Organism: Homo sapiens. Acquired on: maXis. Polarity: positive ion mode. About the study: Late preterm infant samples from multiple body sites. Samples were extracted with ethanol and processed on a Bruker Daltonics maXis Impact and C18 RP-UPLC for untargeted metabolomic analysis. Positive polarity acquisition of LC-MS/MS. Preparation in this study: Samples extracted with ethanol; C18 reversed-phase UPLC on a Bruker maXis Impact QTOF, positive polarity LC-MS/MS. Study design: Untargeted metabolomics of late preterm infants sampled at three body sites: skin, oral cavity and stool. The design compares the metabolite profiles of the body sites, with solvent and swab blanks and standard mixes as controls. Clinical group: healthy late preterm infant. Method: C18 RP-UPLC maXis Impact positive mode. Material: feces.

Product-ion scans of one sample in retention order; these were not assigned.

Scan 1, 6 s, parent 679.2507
strong (>30%): 365.136 337.105
medium (5-30%): 366.140 338.107
weak (<5%): 367.142 366.095 339.109 149.061

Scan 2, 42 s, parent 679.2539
strong (>30%): 365.136 337.105
medium (5-30%): 366.137 338.109
weak (<5%): 339.117 337.015

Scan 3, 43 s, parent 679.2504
strong (>30%): 365.135 337.105
medium (5-30%): 366.139 338.108
weak (<5%): 367.141 243.101 339.110 391.083

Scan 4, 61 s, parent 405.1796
strong (>30%): 217.074 245.069 235.085 199.064 263.080
medium (5-30%): 246.072 227.058 218.079 181.054 264.082 149.062 341.164
weak (<5%): 143.106 219.075

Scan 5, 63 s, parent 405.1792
strong (>30%): 217.075 245.070 235.085
medium (5-30%): 199.064 263.078 218.078 246.074 181.054 227.059 341.160 149.060
weak (<5%): 105.033 143.106 219.069

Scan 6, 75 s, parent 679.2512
strong (>30%): 365.137 337.105
medium (5-30%): 366.140 338.107
weak (<5%): 367.138 339.117 243.097 366.092 368.039

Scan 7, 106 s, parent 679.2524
strong (>30%): 365.136 337.105
medium (5-30%): 366.139 338.109
weak (<5%): 367.140 622.029 391.089 339.113

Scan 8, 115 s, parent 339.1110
strong (>30%): 337.105
medium (5-30%): 105.033 163.076
weak (<5%): 169.018

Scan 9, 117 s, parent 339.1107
strong (>30%): 337.105
medium (5-30%): 105.034 163.076 131.000 217.036 149.013 339.112
weak (<5%): 263.007

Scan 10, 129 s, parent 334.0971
strong (>30%): 149.060 105.034
medium (5-30%): 150.063
weak (<5%): 215.021 106.037 197.015 149.011 179.000 95.049 77.039 151.065 285.065

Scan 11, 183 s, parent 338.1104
strong (>30%): 338.109 235.086 285.061
medium (5-30%): 217.073 215.020 105.035

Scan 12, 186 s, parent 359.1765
strong (>30%): 163.076 105.034 217.073
medium (5-30%): 235.086 215.060 189.092 137.061 161.061 151.075 233.068 253.088 164.079 181.048 149.059

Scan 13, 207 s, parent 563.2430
strong (>30%): 319.110 301.099
medium (5-30%): 247.096 263.081 337.108 245.073 320.113 267.159 563.249 227.059
weak (<5%): 302.103 285.129 321.124 248.101

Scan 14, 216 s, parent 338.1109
strong (>30%): 338.112 107.049

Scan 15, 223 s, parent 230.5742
strong (>30%): 105.035 215.024 197.014 149.061 179.003
medium (5-30%): 160.993 95.051 106.038 77.040 216.026 163.030 150.065 198.017
weak (<5%): 180.007

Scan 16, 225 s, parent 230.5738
strong (>30%): 105.035 215.025 149.061 197.014
medium (5-30%): 179.003 95.051 106.038 160.993 150.064 216.029 77.040 163.030
weak (<5%): 198.018 119.003

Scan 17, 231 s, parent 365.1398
strong (>30%): 365.140 251.128
medium (5-30%): 349.203 197.017 105.035 215.022 363.186 229.080 252.133 293.137 179.003 309.168 247.086 233.115

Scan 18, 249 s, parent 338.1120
strong (>30%): 338.114 336.193
medium (5-30%): 301.105 135.083 179.002 105.033 109.069 215.027

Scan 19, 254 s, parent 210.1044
strong (>30%): 105.035 149.061
medium (5-30%): 95.050 150.065 77.041 106.038 133.101 91.054 93.072

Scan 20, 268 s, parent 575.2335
strong (>30%): 337.109 261.113
medium (5-30%): 338.114 365.143
weak (<5%): 339.115 262.117 366.142 335.185 337.040 233.081 126.025

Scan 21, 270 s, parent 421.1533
strong (>30%): 421.152
medium (5-30%): 419.241 180.991 152.997
weak (<5%): 147.115 149.022 149.137 162.982 261.116 105.035 229.151 269.180 111.080

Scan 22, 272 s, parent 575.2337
strong (>30%): 337.110 261.113
medium (5-30%): 338.112 262.116
weak (<5%): 339.115 365.142

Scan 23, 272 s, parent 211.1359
strong (>30%): 105.035 149.062
medium (5-30%): 95.051 77.041 106.037 105.070

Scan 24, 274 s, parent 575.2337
strong (>30%): 337.109 261.113
medium (5-30%): 338.113 262.116
weak (<5%): 339.118 365.141 335.188

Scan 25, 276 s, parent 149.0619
strong (>30%): 105.037 77.041
medium (5-30%): 95.052 106.039 149.063
weak (<5%): 78.042

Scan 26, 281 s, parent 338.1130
strong (>30%): 338.112
medium (5-30%): 233.153 149.060

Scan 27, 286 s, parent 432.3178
strong (>30%): 149.062 235.135 175.115
medium (5-30%): 105.036 321.261 133.103 125.097 158.083 193.088 145.102 197.016 150.065 414.301 417.274

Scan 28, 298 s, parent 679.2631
strong (>30%): 365.141 337.110
medium (5-30%): 366.146 338.113 351.217
weak (<5%): 285.108 367.126 367.212 366.100 385.188 365.196 353.233 247.087 363.191

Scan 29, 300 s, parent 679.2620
strong (>30%): 365.142 337.110
medium (5-30%): 366.144 338.112 367.121 351.221
weak (<5%): 285.106 335.189 365.073 385.195 247.086 365.238 677.398 353.235

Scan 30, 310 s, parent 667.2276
strong (>30%): 353.105 337.109
medium (5-30%): 354.108 338.114
weak (<5%): 622.038 351.191 335.191 355.112 353.233 337.201 339.120 356.121 337.053 365.139

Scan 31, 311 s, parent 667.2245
strong (>30%): 353.107 337.109
medium (5-30%): 354.106 338.114 351.223 353.235 665.355
weak (<5%): 622.038 337.938

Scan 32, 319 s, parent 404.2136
strong (>30%): 105.072 121.067
medium (5-30%): 93.073 129.056 147.067 106.076 122.070
weak (<5%): 83.050 69.035 85.031 111.046 119.052 267.128 105.039

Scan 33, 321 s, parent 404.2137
strong (>30%): 105.072 121.067
medium (5-30%): 93.072 111.046 129.057 147.066 122.070 106.075 69.035 267.131 85.028
weak (<5%): 163.078 215.027 99.046

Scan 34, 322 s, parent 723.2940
strong (>30%): 409.168
medium (5-30%): 410.172 337.112
weak (<5%): 411.173 335.229 410.105 338.113 409.035 407.245 721.198 721.467

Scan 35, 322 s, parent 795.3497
strong (>30%): 409.168
medium (5-30%): 410.169 409.268

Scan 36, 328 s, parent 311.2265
strong (>30%): 149.062 105.035
medium (5-30%): 119.052 107.088 121.103 131.089 142.081
weak (<5%): 149.100 157.102 91.055 81.072 105.072 125.099 95.050

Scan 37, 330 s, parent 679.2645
strong (>30%): 365.143 337.110
medium (5-30%): 366.146 338.113
weak (<5%): 367.146 385.198 365.070 366.103 367.184 677.393 335.223 363.191 365.206 353.210

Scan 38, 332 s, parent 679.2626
strong (>30%): 365.143 337.111
medium (5-30%): 366.146 338.114
weak (<5%): 367.150 385.201 339.122 363.187 365.052 365.237 243.103 677.432 409.162 363.222

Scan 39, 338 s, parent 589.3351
strong (>30%): 227.132 401.224 189.116 213.116 383.213 415.239 125.098
medium (5-30%): 171.104 157.090 397.229 175.098 571.321 245.144 153.095

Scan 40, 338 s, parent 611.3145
strong (>30%): 611.317
medium (5-30%): 423.208 437.223 211.098 337.111 227.131 609.337
weak (<5%): 125.099 197.087 424.210 425.218 97.105 609.393 438.234

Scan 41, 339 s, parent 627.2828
strong (>30%): 627.282 624.047 439.172
medium (5-30%): 457.179 227.133 453.194 213.114 263.087 337.112 625.041 301.104 623.047 471.200 228.134

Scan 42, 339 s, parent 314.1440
strong (>30%): 149.062 105.036
medium (5-30%): 150.065
weak (<5%): 245.073 106.039 95.053 77.041

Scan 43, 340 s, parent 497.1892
strong (>30%): 497.188 233.083
medium (5-30%): 381.103
weak (<5%): 382.110 383.104 161.134 337.111 89.062 105.040 305.108 375.162

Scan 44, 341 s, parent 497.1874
strong (>30%): 497.187 233.084 381.102
medium (5-30%): 277.074 382.107 129.055
weak (<5%): 149.065 157.088 261.111 278.076 123.081 305.106 234.085

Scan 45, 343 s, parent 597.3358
strong (>30%): 597.335
medium (5-30%): 595.359 409.229 437.215 211.099 227.131 337.112 387.244
weak (<5%): 125.097 171.102 410.223 189.115 407.061 149.061

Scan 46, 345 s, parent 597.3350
strong (>30%): 597.336 595.361 409.228
medium (5-30%): 337.114 437.226 125.096 462.279 407.063 189.113 410.227 227.130 389.048 283.171
weak (<5%): 369.208

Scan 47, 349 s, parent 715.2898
strong (>30%): 177.058
medium (5-30%): 145.031 137.062 178.061
weak (<5%): 247.063 203.110 327.166 163.079 189.093 295.141 146.033 138.067 151.076 133.066

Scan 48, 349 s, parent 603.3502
strong (>30%): 227.132 415.241 397.230 189.115 125.099
medium (5-30%): 171.104 153.094 416.245 585.341 398.234 228.136 379.219 97.104 567.324

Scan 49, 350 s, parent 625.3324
strong (>30%): 622.041
medium (5-30%): 623.045 625.332 540.016
weak (<5%): 477.999 558.028 437.222 393.977 455.994 476.005 541.020 331.960 413.986 415.982

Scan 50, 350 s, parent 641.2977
strong (>30%): 641.298 453.187 227.131 471.198
medium (5-30%): 263.086 454.195 415.170 149.062 472.207 245.075 337.109 228.135 455.202 397.162

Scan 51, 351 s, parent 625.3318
strong (>30%): 622.042
medium (5-30%): 623.044 540.016
weak (<5%): 625.333 477.996 558.028 476.003 393.978 413.984 415.981 455.995 541.020 331.961 437.224

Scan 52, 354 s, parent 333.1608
strong (>30%): 149.063 105.036
medium (5-30%): 150.066
weak (<5%): 215.027 106.039 197.015 179.006 247.091 95.051

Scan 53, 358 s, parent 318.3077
strong (>30%): 149.062 150.066 105.035
medium (5-30%): 106.039 151.071 300.295 282.289 252.277 270.285
weak (<5%): 245.074 318.305 83.088 264.275 79.057

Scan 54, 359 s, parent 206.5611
strong (>30%): 105.037 197.016 179.005
medium (5-30%): 95.051 160.993 77.041 150.987 198.021 56.969 168.998 106.040 184.007 199.044
weak (<5%): 117.003

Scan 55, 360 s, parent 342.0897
strong (>30%): 105.036 149.063
medium (5-30%): 283.031 239.005 150.986 212.989 195.014 163.078 168.997 106.039 95.052 150.066
weak (<5%): 177.003 77.042

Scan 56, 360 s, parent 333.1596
strong (>30%): 149.063 105.036
medium (5-30%): 150.066 215.027 197.016
weak (<5%): 179.005 106.039 285.069 160.994 95.052

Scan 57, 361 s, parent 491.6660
strong (>30%): 334.103 149.063 105.036
medium (5-30%): 475.117 335.106 371.088 215.027 389.099 285.070 476.120 197.016 267.060 150.066
weak (<5%): 179.005

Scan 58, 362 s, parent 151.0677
strong (>30%): 105.037 95.051
medium (5-30%): 77.041 149.062 106.040
weak (<5%): 96.055 78.044

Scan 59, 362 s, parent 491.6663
strong (>30%): 334.104 149.063 105.036
medium (5-30%): 475.117 371.089 215.027 335.106 285.070 389.099 476.121 197.016 150.066 267.059
weak (<5%): 179.005

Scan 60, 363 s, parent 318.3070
strong (>30%): 149.063 150.066 105.036
medium (5-30%): 106.039 151.069
weak (<5%): 107.041 95.051

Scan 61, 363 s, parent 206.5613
strong (>30%): 105.037 197.015 179.006
medium (5-30%): 95.051 77.040 150.985 117.004 106.040 160.997 168.992
weak (<5%): 198.023

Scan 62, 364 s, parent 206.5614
strong (>30%): 105.036 197.016 179.005
medium (5-30%): 95.052 160.994 150.986 117.006 77.040 106.041 56.969
weak (<5%): 149.062

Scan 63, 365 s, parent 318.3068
strong (>30%): 149.063 150.066 105.036
medium (5-30%): 106.039 151.068
weak (<5%): 95.088 109.104 95.052 107.040 147.119 81.072 282.286 133.104

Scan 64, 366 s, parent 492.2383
strong (>30%): 334.104 149.063 105.036
medium (5-30%): 475.116 371.089 215.027 285.071 389.101 335.108 476.122 150.066 267.060 197.016
weak (<5%): 106.039

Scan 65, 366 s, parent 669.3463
strong (>30%): 373.234
medium (5-30%): 391.244 374.236 669.345 355.223 371.218 392.248 353.086 337.110
weak (<5%): 375.239 338.116 353.206 356.228 396.251

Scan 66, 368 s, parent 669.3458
strong (>30%): 373.233 391.245
medium (5-30%): 371.218 669.346 374.239 355.222 353.087 392.246 337.111 353.205 667.319 338.114 389.229
weak (<5%): 372.221

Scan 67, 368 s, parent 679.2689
strong (>30%): 365.144 337.112
medium (5-30%): 366.147 338.115
weak (<5%): 367.150 367.212 677.454 243.104 365.237 149.065 677.366 334.101 339.121 363.133

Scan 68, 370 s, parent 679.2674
strong (>30%): 365.144 337.112
medium (5-30%): 366.147 338.116
weak (<5%): 367.149 677.465 339.124 149.062 365.240 387.083 383.179 243.109 227.130 677.413

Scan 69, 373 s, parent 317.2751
strong (>30%): 149.063 105.036
medium (5-30%): 150.066
weak (<5%): 106.039 95.088 81.072 109.104 95.051 133.103 123.121 151.069 83.087 147.119 97.103

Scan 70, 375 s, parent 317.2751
strong (>30%): 149.063 105.036
medium (5-30%): 150.065
weak (<5%): 106.040 95.087 81.073 123.119 133.103 109.104 95.052

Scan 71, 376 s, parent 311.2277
strong (>30%): 149.062 105.036
medium (5-30%): 293.218 247.209
weak (<5%): 109.106 83.090 215.028 133.104 95.088 107.087 149.096 81.071 159.124 111.084

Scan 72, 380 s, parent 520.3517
strong (>30%): 184.076
medium (5-30%): 104.110 520.354 517.319 105.035 125.004 149.063 185.082 305.107 261.113 518.371
weak (<5%): 157.085 329.216 125.097

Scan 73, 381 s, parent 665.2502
strong (>30%): 351.128 337.112
medium (5-30%): 352.131 338.116
weak (<5%): 353.134 339.121 371.217 335.225

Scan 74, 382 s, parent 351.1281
strong (>30%): 351.129
medium (5-30%): 349.238 349.197 105.035 311.197 329.200
weak (<5%): 119.086

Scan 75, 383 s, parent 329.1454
strong (>30%): 149.062 163.078 105.036
medium (5-30%): 119.051 150.066
weak (<5%): 156.143 91.056 215.029 293.215 164.088

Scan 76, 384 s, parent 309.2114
strong (>30%): 193.126
medium (5-30%): 194.130 123.048 179.111
weak (<5%): 99.081 180.117 151.080 121.068 131.006 121.103 151.117 135.121 95.086 215.030

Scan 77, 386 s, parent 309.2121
strong (>30%): 165.094 193.126
medium (5-30%): 179.111 151.113 263.205 123.050 149.064 194.129 166.100 291.203
weak (<5%): 105.039 151.080 175.118 93.073

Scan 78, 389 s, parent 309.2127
strong (>30%): 165.096
medium (5-30%): 179.113 193.125 247.213 149.064 179.141 105.034 263.209 121.106 291.291 135.081 166.097 215.028 167.099

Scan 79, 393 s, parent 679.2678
strong (>30%): 337.112 365.144
medium (5-30%): 338.116 366.147
weak (<5%): 339.118 367.154 335.198 353.206

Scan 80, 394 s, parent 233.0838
strong (>30%): 215.027 197.017 105.036 179.006
medium (5-30%): 160.995 95.052 216.031 77.042 198.022 106.040 161.998
weak (<5%): 202.017

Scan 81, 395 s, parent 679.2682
strong (>30%): 337.112 365.145
medium (5-30%): 338.116 366.147
weak (<5%): 339.119 335.197 353.208 367.151 335.226

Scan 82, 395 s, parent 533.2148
strong (>30%): 503.150 105.036 163.079 362.136 504.154
medium (5-30%): 521.159 215.027 399.119 164.081 505.156 106.039 363.140 522.165 531.375

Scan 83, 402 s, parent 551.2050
strong (>30%): 149.063
medium (5-30%): 105.036 150.066 193.091
weak (<5%): 163.079 194.092

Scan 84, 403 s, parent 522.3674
strong (>30%): 184.078
medium (5-30%): 105.037 163.079 104.109 522.367 362.136 348.121 503.154 125.003 149.061 399.120 504.152 215.029 493.118

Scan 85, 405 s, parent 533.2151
strong (>30%): 163.079 105.036 503.151 362.137 399.122
medium (5-30%): 521.162 301.117 504.154 215.028 381.110 164.082 400.125 363.140 197.016

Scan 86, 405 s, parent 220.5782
strong (>30%): 105.037 215.028 197.017 179.007
medium (5-30%): 150.988 95.052 160.997 168.997 77.042 106.041 198.019 216.035
weak (<5%): 163.079 151.989

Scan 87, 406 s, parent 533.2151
strong (>30%): 163.079 105.036 503.151 362.138 399.122
medium (5-30%): 301.117 521.162 504.154 215.028 381.111 400.126 164.083 363.141 522.165

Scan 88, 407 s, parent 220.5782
strong (>30%): 215.028 105.036 197.017 179.006
medium (5-30%): 95.052 160.996 150.987 106.040 77.041 216.032 168.999
weak (<5%): 198.022 196.990 56.970

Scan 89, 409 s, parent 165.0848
strong (>30%): 105.038 95.052
medium (5-30%): 77.041 106.041
weak (<5%): 96.055 78.044 163.080

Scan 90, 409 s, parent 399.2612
strong (>30%): 163.079 105.036
medium (5-30%): 199.077 98.987
weak (<5%): 83.088 164.081 380.329 95.053 379.321

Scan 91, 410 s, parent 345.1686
strong (>30%): 105.036 163.079
medium (5-30%): 164.083 106.040
weak (<5%): 95.052 165.085 77.042
